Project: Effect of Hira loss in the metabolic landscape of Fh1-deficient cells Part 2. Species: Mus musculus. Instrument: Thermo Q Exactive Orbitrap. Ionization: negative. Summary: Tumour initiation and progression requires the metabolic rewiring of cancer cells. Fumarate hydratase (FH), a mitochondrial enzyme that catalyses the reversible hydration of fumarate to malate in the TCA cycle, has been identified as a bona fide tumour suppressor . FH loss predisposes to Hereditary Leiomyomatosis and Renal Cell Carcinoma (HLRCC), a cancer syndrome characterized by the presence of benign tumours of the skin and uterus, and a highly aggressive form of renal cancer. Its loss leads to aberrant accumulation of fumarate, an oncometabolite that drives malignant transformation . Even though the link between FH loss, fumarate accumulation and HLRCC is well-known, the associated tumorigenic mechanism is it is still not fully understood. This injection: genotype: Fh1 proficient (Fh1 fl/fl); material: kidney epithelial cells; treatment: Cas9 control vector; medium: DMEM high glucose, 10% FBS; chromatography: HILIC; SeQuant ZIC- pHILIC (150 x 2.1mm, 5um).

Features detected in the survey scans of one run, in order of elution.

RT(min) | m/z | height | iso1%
11.16 | 219.185 | 1.2e5 | -
11.16 | 129.541 | 9.4e4 | -
11.18 | 487.182 | 5.8e5 | 22
11.18 | 217.083 | 2.4e5 | -
11.18 | 670.248 | 1.8e5 | -
11.18 | 182.051 | 1.6e5 | -
11.18 | 425.146 | 8.5e4 | -
11.18 | 153.092 | 7.6e4 | -
11.18 | 853.314 | 7.5e4 | -
11.20 | 731.258 | 7.1e5 | 24
11.20 | 154.027 | 5.2e5 | -
11.20 | 218.036 | 3.4e5 | -
11.20 | 411.131 | 2.0e5 | -
11.20 | 245.056 | 1.5e5 | -
11.20 | 855.276 | 1.4e5 | -
11.20 | 392.136 | 1.2e5 | -
11.20 | 177.092 | 1.2e5 | -
11.20 | 209.070 | 1.1e5 | -
11.20 | 119.071 | 1.0e5 | -
11.22 | 89.024 | 9.5e5 | 3
11.22 | 200.069 | 5.7e5 | -
11.22 | 229.059 | 3.5e5 | -
11.22 | 138.980 | 2.9e5 | -
11.22 | 98.974 | 2.9e5 | -
11.22 | 349.121 | 2.6e5 | -
11.22 | 225.065 | 1.8e5 | -
11.22 | 610.192 | 1.7e5 | -
11.22 | 71.014 | 1.5e5 | -
11.22 | 445.092 | 1.3e5 | -
11.22 | 793.259 | 1.2e5 | -
11.22 | 220.032 | 1.2e5 | -
11.22 | 594.196 | 7.7e4 | -
11.24 | 382.551 | 4.7e5 | 23
11.24 | 864.297 | 4.0e5 | 28
11.24 | 91.040 | 3.1e5 | -
11.24 | 166.027 | 2.1e5 | -
11.24 | 155.983 | 1.2e5 | -
11.24 | 337.094 | 1.2e5 | -
11.24 | 167.035 | 1.0e5 | -
11.26 | 681.229 | 8.0e5 | 22
11.26 | 160.061 | 3.8e5 | -
11.26 | 766.109 | 3.8e5 | 33
11.26 | 112.999 | 1.4e5 | -
11.26 | 109.041 | 1.2e5 | -
11.26 | 96.979 | 1.2e5 | -
11.26 | 194.082 | 8.4e4 | -
11.29 | 631.201 | 4.8e5 | 27
11.29 | 155.108 | 1.7e5 | -
11.29 | 448.134 | 1.6e5 | -
11.29 | 112.986 | 1.6e5 | -
11.29 | 291.084 | 1.3e5 | -
11.29 | 97.041 | 1.0e5 | -
11.29 | 498.163 | 9.6e4 | -
11.29 | 152.072 | 8.9e4 | -
11.29 | 183.056 | 8.5e4 | -
11.29 | 329.031 | 8.0e4 | -
11.31 | 132.026 | 7.6e5 | -
11.31 | 73.030 | 6.9e5 | -
11.31 | 132.039 | 3.8e5 | -
11.31 | 814.268 | 3.4e5 | 42
11.31 | 154.012 | 2.3e5 | -
11.31 | 132.016 | 2.1e5 | -
11.31 | 265.068 | 2.0e5 | -
11.31 | 132.042 | 1.7e5 | -
11.31 | 423.030 | 1.5e5 | -
11.31 | 107.050 | 1.3e5 | -
11.31 | 653.182 | 1.1e5 | -
11.31 | 840.279 | 1.1e5 | -
11.31 | 805.247 | 9.9e4 | -
11.31 | 128.997 | 7.7e4 | -
11.31 | 272.054 | 7.5e4 | -
11.33 | 287.050 | 3.2e5 | -
11.33 | 132.047 | 1.8e5 | -
11.33 | 657.214 | 1.8e5 | -
11.33 | 219.167 | 1.0e5 | -
11.33 | 213.017 | 8.8e4 | -
11.35 | 341.109 | 6.8e5 | 16
11.35 | 474.147 | 2.8e5 | 28
11.35 | 709.251 | 9.0e4 | -
11.35 | 404.189 | 8.3e4 | -
11.37 | 273.038 | 5.3e5 | -
11.37 | 101.024 | 5.1e5 | -
11.37 | 143.035 | 2.2e5 | -
11.37 | 337.079 | 2.1e5 | -
11.37 | 343.092 | 2.0e5 | -
11.37 | 703.212 | 1.0e5 | -
11.39 | 130.051 | 4.9e5 | 6
11.39 | 520.145 | 1.6e5 | -
11.39 | 707.242 | 1.6e5 | -
11.39 | 159.030 | 9.5e4 | -
11.39 | 890.308 | 7.6e4 | -
11.41 | 243.099 | 6.5e5 | 13
11.41 | 524.176 | 2.5e5 | 28
11.41 | 576.213 | 1.1e5 | -
11.41 | 221.067 | 7.6e4 | -
11.41 | 570.175 | 7.3e4 | -
11.43 | 84.009 | 6.9e5 | -
11.43 | 334.126 | 2.8e5 | -
11.45 | 115.040 | 5.1e5 | -
11.45 | 101.024 | 4.6e5 | -
11.45 | 95.980 | 1.1e5 | -
11.45 | 283.105 | 9.2e4 | -
11.45 | 187.098 | 8.9e4 | -
11.47 | 98.025 | 8.1e5 | -
11.47 | 217.083 | 5.5e5 | 9
11.47 | 449.108 | 2.6e5 | 15
11.47 | 133.087 | 1.4e5 | -
11.47 | 149.044 | 8.8e4 | -
11.49 | 109.041 | 1.4e5 | -
11.49 | 180.952 | 1.1e5 | -
11.49 | 131.071 | 7.4e4 | -
11.49 | 240.144 | 7.4e4 | -
11.49 | 243.049 | 7.3e4 | -
11.51 | 73.030 | 6.1e5 | -
11.51 | 159.066 | 1.3e5 | -
11.51 | 317.114 | 7.5e4 | -
11.54 | 84.009 | 6.6e5 | -
11.54 | 202.036 | 3.3e5 | -
11.54 | 173.009 | 1.6e5 | -
11.54 | 248.078 | 1.2e5 | -
11.54 | 511.125 | 1.0e5 | -
11.54 | 305.080 | 9.9e4 | -
11.54 | 118.952 | 7.5e4 | -
11.54 | 162.041 | 7.4e4 | -
11.56 | 241.145 | 1.4e5 | -
11.58 | 269.089 | 5.6e5 | 12
11.58 | 112.041 | 5.2e5 | -
11.58 | 85.030 | 4.6e5 | -
11.58 | 224.023 | 2.6e5 | -
11.58 | 363.099 | 1.8e5 | -
11.58 | 329.125 | 1.6e5 | -
11.58 | 148.044 | 1.0e5 | -
11.60 | 346.056 | 6.0e5 | -
11.60 | 280.104 | 4.6e5 | -
11.60 | 190.018 | 3.1e5 | -
11.60 | 100.986 | 2.5e5 | -
11.60 | 386.134 | 2.1e5 | -
11.60 | 225.049 | 1.7e5 | -
11.60 | 156.030 | 1.1e5 | -
11.60 | 408.116 | 1.0e5 | -
11.62 | 375.081 | 5.1e5 | 12
11.62 | 170.997 | 4.8e5 | -
11.62 | 354.073 | 3.1e5 | -
11.62 | 74.025 | 2.3e5 | -
11.62 | 304.044 | 1.9e5 | -
11.62 | 452.118 | 1.2e5 | -
11.62 | 141.067 | 9.9e4 | -
11.62 | 288.084 | 9.4e4 | -
11.62 | 305.045 | 8.8e4 | -
11.62 | 100.004 | 8.7e4 | -
11.62 | 558.148 | 7.4e4 | -
11.62 | 376.055 | 7.3e4 | -
11.64 | 343.020 | 3.0e5 | -
11.64 | 487.100 | 2.7e5 | -
11.64 | 478.091 | 2.5e5 | -
11.64 | 192.988 | 1.8e5 | -
11.64 | 382.095 | 1.1e5 | -
11.64 | 244.171 | 8.0e4 | -
11.66 | 113.025 | 2.1e5 | -
11.66 | 352.997 | 1.9e5 | -
11.66 | 168.050 | 1.3e5 | -
11.66 | 354.994 | 1.2e5 | -
11.66 | 157.014 | 1.0e5 | -
11.66 | 356.993 | 1.0e5 | -
11.68 | 87.009 | 7.1e5 | -
11.68 | 122.025 | 2.0e5 | -
11.70 | 103.999 | 5.7e5 | -
11.70 | 248.984 | 3.0e5 | -
11.70 | 166.015 | 2.6e5 | -
11.70 | 446.105 | 1.0e5 | -
11.70 | 201.077 | 8.9e4 | -
11.70 | 373.052 | 8.9e4 | -
11.70 | 127.051 | 8.4e4 | -
11.70 | 135.030 | 8.0e4 | -
11.70 | 166.023 | 7.4e4 | -
11.70 | 545.189 | 7.3e4 | -
11.72 | 242.052 | 8.4e5 | -
11.72 | 194.906 | 2.9e5 | -
11.72 | 164.035 | 1.9e5 | -
11.72 | 564.168 | 1.8e5 | -
11.72 | 167.997 | 1.5e5 | -
11.72 | 219.186 | 1.3e5 | -
11.72 | 187.061 | 9.3e4 | -
11.72 | 174.077 | 9.3e4 | -
11.72 | 239.129 | 8.1e4 | -
11.72 | 189.077 | 7.8e4 | -
11.72 | 136.044 | 7.6e4 | -
11.72 | 159.077 | 7.4e4 | -
11.75 | 154.062 | 7.8e5 | -
11.75 | 417.189 | 7.8e5 | 21
11.75 | 239.017 | 6.1e5 | -
11.75 | 351.070 | 6.0e5 | 10
11.75 | 116.929 | 6.0e5 | -
11.75 | 124.007 | 5.4e5 | -
11.75 | 118.051 | 5.1e5 | -
11.75 | 325.126 | 4.1e5 | 19
11.75 | 362.122 | 3.9e5 | -
11.75 | 263.039 | 3.0e5 | -
11.75 | 308.082 | 2.8e5 | -
11.75 | 284.099 | 2.4e5 | -
11.75 | 181.072 | 2.3e5 | -
11.75 | 298.115 | 1.7e5 | -
11.75 | 245.028 | 1.6e5 | -
11.75 | 744.232 | 1.6e5 | -
11.75 | 573.211 | 1.4e5 | -
11.75 | 159.030 | 1.4e5 | -
11.75 | 235.014 | 1.3e5 | -
11.75 | 460.168 | 1.3e5 | -
11.75 | 306.095 | 1.3e5 | -
11.75 | 321.088 | 1.3e5 | -
11.75 | 93.019 | 1.2e5 | -
11.75 | 244.119 | 1.1e5 | -
11.75 | 525.219 | 1.1e5 | -
11.75 | 725.254 | 1.1e5 | -
11.75 | 214.049 | 1.1e5 | -
11.75 | 473.240 | 1.0e5 | -
11.75 | 170.082 | 9.7e4 | -
11.75 | 241.012 | 8.7e4 | -
11.75 | 245.103 | 8.6e4 | -
11.75 | 199.098 | 8.4e4 | -
11.75 | 280.021 | 7.5e4 | -
11.77 | 366.109 | 9.5e5 | -
11.77 | 201.038 | 9.2e5 | -
11.77 | 73.030 | 8.5e5 | -
11.77 | 193.035 | 7.4e5 | -
11.77 | 258.982 | 6.4e5 | -
11.77 | 283.030 | 6.4e5 | -
11.77 | 229.012 | 5.9e5 | -
11.77 | 328.059 | 5.9e5 | 17
11.77 | 300.049 | 4.9e5 | -
11.77 | 225.062 | 3.4e5 | -
11.77 | 547.169 | 3.2e5 | -
11.77 | 188.093 | 3.0e5 | -
11.77 | 171.041 | 2.9e5 | -
11.77 | 299.015 | 2.8e5 | -
11.77 | 125.024 | 2.7e5 | -
11.77 | 204.051 | 2.2e5 | -
11.77 | 241.031 | 2.0e5 | -
11.77 | 374.157 | 2.0e5 | -
11.77 | 96.960 | 2.0e5 | -
11.77 | 282.034 | 1.9e5 | -
11.77 | 141.019 | 1.8e5 | -
11.77 | 306.059 | 1.7e5 | -
11.77 | 308.059 | 1.6e5 | -
11.77 | 78.919 | 1.5e5 | -
11.77 | 558.065 | 1.5e5 | -
11.77 | 228.049 | 1.5e5 | -
11.77 | 381.102 | 1.4e5 | -
11.77 | 219.036 | 1.4e5 | -
11.77 | 111.009 | 1.3e5 | -
11.77 | 242.104 | 1.3e5 | -
11.77 | 219.049 | 1.3e5 | -
11.77 | 186.041 | 1.3e5 | -
11.77 | 465.198 | 1.3e5 | -
11.77 | 304.061 | 1.3e5 | -
11.77 | 206.047 | 1.1e5 | -
11.77 | 96.966 | 1.0e5 | -
11.77 | 245.033 | 7.5e4 | -
11.79 | 89.024 | 9.0e5 | -
11.79 | 260.980 | 7.8e5 | -
11.79 | 239.077 | 4.1e5 | -
11.79 | 390.145 | 2.9e5 | -
11.79 | 139.007 | 2.1e5 | -
11.79 | 80.917 | 1.8e5 | -
11.79 | 172.025 | 1.8e5 | -
11.79 | 333.060 | 1.5e5 | -
11.79 | 133.014 | 1.3e5 | -
11.79 | 246.017 | 1.3e5 | -
11.79 | 337.056 | 1.3e5 | -
11.79 | 360.142 | 1.2e5 | -
11.79 | 722.249 | 1.1e5 | -
11.79 | 294.050 | 1.1e5 | -
11.79 | 309.076 | 9.1e4 | -
11.79 | 285.020 | 7.4e4 | -
11.79 | 152.043 | 7.3e4 | -
11.81 | 174.947 | 6.9e5 | -
11.81 | 260.089 | 6.8e5 | -
11.81 | 101.024 | 4.6e5 | -
11.81 | 278.982 | 4.5e5 | -
11.81 | 335.080 | 3.7e5 | -
11.81 | 183.974 | 2.2e5 | -
11.81 | 373.000 | 2.0e5 | -
11.81 | 373.065 | 1.9e5 | -
11.81 | 98.974 | 1.7e5 | -
11.81 | 811.123 | 1.5e5 | -
11.81 | 367.065 | 1.5e5 | -
11.81 | 443.099 | 1.4e5 | -
11.81 | 177.041 | 1.3e5 | -
11.81 | 95.976 | 1.3e5 | -
11.81 | 324.946 | 1.2e5 | -
11.81 | 371.036 | 1.2e5 | -
11.81 | 265.148 | 1.2e5 | -
11.81 | 179.032 | 1.1e5 | -
11.81 | 247.967 | 8.5e4 | -
11.81 | 404.054 | 8.3e4 | -
11.81 | 352.057 | 8.3e4 | -
11.83 | 341.005 | 9.5e5 | -
11.83 | 191.020 | 8.7e5 | -
11.83 | 412.074 | 8.0e5 | -
11.83 | 628.057 | 5.2e5 | 21
11.83 | 228.958 | 4.4e5 | -
11.83 | 259.023 | 4.1e5 | -
11.83 | 493.027 | 3.7e5 | -
11.83 | 363.034 | 3.1e5 | -
11.83 | 421.117 | 2.7e5 | -
11.83 | 407.123 | 2.2e5 | -
11.83 | 403.076 | 1.9e5 | -
11.83 | 402.009 | 1.4e5 | -
11.83 | 789.141 | 9.1e4 | -
11.83 | 302.029 | 9.1e4 | -
11.83 | 198.992 | 7.5e4 | -
11.85 | 398.956 | 8.5e5 | -
11.85 | 357.000 | 7.7e5 | -
11.85 | 96.960 | 7.7e5 | -
11.85 | 268.916 | 6.4e5 | 11
11.85 | 483.043 | 6.3e5 | -
11.85 | 443.047 | 6.3e5 | 11
11.85 | 317.028 | 6.2e5 | -
11.85 | 266.968 | 4.9e5 | -
11.85 | 201.017 | 4.6e5 | -
11.85 | 371.015 | 3.4e5 | -
11.85 | 393.095 | 2.9e5 | -
11.85 | 517.113 | 2.5e5 | -
11.85 | 103.040 | 2.4e5 | -
11.85 | 261.038 | 2.2e5 | -
11.85 | 248.957 | 2.2e5 | -
11.85 | 288.006 | 1.7e5 | -
11.85 | 154.975 | 1.2e5 | -
11.85 | 219.186 | 1.1e5 | -
11.85 | 365.049 | 1.1e5 | -
11.87 | 85.030 | 4.8e5 | -
11.87 | 266.958 | 2.6e5 | -
11.87 | 591.063 | 2.3e5 | -
11.87 | 604.131 | 2.1e5 | -
11.87 | 210.017 | 1.4e5 | -
11.87 | 210.038 | 1.3e5 | -
11.89 | 232.011 | 5.9e5 | -
11.89 | 120.981 | 5.4e5 | -
11.89 | 103.004 | 2.9e5 | -
11.89 | 211.026 | 2.7e5 | -
11.89 | 151.522 | 1.8e5 | -
11.89 | 176.936 | 1.2e5 | -
11.89 | 684.053 | 1.2e5 | -
11.89 | 815.168 | 1.2e5 | -
11.89 | 401.016 | 9.8e4 | -
11.89 | 444.114 | 9.7e4 | -
11.89 | 102.970 | 8.8e4 | -
11.89 | 728.149 | 7.8e4 | -
11.91 | 843.138 | 6.3e5 | 23
11.91 | 654.084 | 3.9e5 | 20
11.91 | 865.121 | 3.3e5 | 18
11.91 | 289.995 | 2.0e5 | -
11.91 | 164.072 | 1.4e5 | -
11.91 | 843.188 | 9.3e4 | -
11.91 | 158.925 | 8.9e4 | -
11.91 | 730.077 | 8.8e4 | -
11.91 | 243.028 | 8.1e4 | -
11.93 | 817.112 | 7.3e5 | 36
11.93 | 519.042 | 1.8e5 | -
11.93 | 298.070 | 1.0e5 | -
11.93 | 501.031 | 8.3e4 | -
11.95 | 80.965 | 3.1e5 | -
11.95 | 839.094 | 3.0e5 | 30
11.95 | 169.123 | 8.2e4 | -
11.95 | 181.018 | 7.8e4 | -
11.97 | 290.100 | 4.8e5 | -
11.97 | 219.164 | 1.3e5 | -
11.97 | 824.178 | 8.0e4 | -
11.97 | 125.036 | 7.2e4 | -
12.00 | 315.013 | 3.3e5 | -
12.00 | 194.997 | 1.5e5 | -
12.00 | 322.045 | 1.2e5 | -
12.00 | 378.033 | 1.1e5 | -
12.00 | 629.061 | 9.1e4 | -
12.02 | 99.009 | 4.7e5 | -
12.02 | 399.010 | 2.3e5 | -
12.02 | 440.048 | 1.2e5 | -
12.02 | 635.122 | 7.3e4 | -
12.04 | 637.059 | 2.1e5 | -
12.04 | 166.996 | 1.4e5 | -
12.04 | 253.050 | 9.2e4 | -
12.06 | 260.089 | 6.6e5 | 11
12.06 | 375.034 | 4.7e5 | -
12.06 | 459.032 | 2.6e5 | -
12.06 | 536.096 | 9.1e4 | -
12.06 | 244.940 | 8.7e4 | -
12.08 | 448.005 | 2.7e5 | -
12.08 | 306.990 | 2.4e5 | -
12.08 | 347.040 | 2.0e5 | -
12.08 | 90.971 | 1.5e5 | -
12.08 | 194.906 | 1.3e5 | -
12.08 | 328.059 | 1.0e5 | -
12.08 | 78.919 | 9.7e4 | -
12.08 | 659.040 | 9.1e4 | -
12.08 | 637.111 | 7.8e4 | -
12.10 | 140.012 | 1.4e5 | -
12.10 | 328.938 | 1.3e5 | -
12.10 | 94.993 | 8.2e4 | -
12.12 | 231.027 | 6.4e5 | -
12.12 | 200.986 | 5.5e5 | -
